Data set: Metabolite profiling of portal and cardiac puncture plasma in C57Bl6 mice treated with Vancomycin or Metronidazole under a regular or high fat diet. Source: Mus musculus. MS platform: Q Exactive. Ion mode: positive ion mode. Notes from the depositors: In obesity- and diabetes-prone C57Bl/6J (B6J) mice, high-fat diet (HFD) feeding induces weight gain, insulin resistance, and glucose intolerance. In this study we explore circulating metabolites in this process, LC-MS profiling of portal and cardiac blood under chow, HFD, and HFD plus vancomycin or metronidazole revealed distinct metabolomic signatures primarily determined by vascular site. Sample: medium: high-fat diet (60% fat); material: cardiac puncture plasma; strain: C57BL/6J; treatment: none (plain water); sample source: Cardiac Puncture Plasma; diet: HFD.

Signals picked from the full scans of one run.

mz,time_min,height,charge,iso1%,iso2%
355.977,8.70,2.9e5,1,32,47
188.021,8.70,2.0e5,-,-,-
94.045,8.70,2.7e6,-,-,-
111.009,8.70,1.1e6,-,-,-
276.117,8.70,5.6e5,1,11,-
100.024,8.70,1.9e5,-,-,-
244.211,8.71,2.4e6,1,13,-
129.020,8.71,1.0e6,-,-,-
268.959,8.71,3.3e5,-,-,-
154.035,8.71,4.0e5,-,-,-
207.129,8.71,3.0e5,-,-,-
205.119,8.72,8.7e5,-,-,-
177.995,8.72,2.9e5,-,-,-
145.049,8.72,5.9e5,-,-,-
170.048,8.72,2.3e5,-,-,-
85.028,8.73,7.8e5,1,5,-
151.029,8.73,2.0e5,-,-,-
206.126,8.74,2.3e6,-,-,-
205.120,8.74,1.1e6,-,-,-
226.103,8.74,7.1e5,-,-,-
85.028,8.74,5.8e5,-,-,-
330.146,8.74,4.0e5,-,-,-
166.052,8.75,1.6e6,-,-,-
129.065,8.75,4.6e5,-,-,-
562.339,8.75,4.4e5,-,-,-
248.148,8.77,6.6e5,-,-,-
272.206,8.77,2.8e5,-,-,-
166.052,8.77,2.6e6,1,6,6
167.012,8.77,1.5e6,-,-,-
365.158,8.77,2.4e5,-,-,-
102.127,8.78,3.0e6,1,8,-
125.986,8.78,2.1e6,-,-,-
606.366,8.78,2.0e6,2,55,-
262.163,8.78,1.2e6,1,15,-
217.103,8.78,2.0e5,-,-,-
196.153,8.78,1.9e5,-,-,-
84.959,8.79,4.8e5,-,-,-
239.147,8.79,2.3e5,-,-,-
166.052,8.79,2.6e6,-,-,-
102.033,8.81,2.1e5,-,-,-
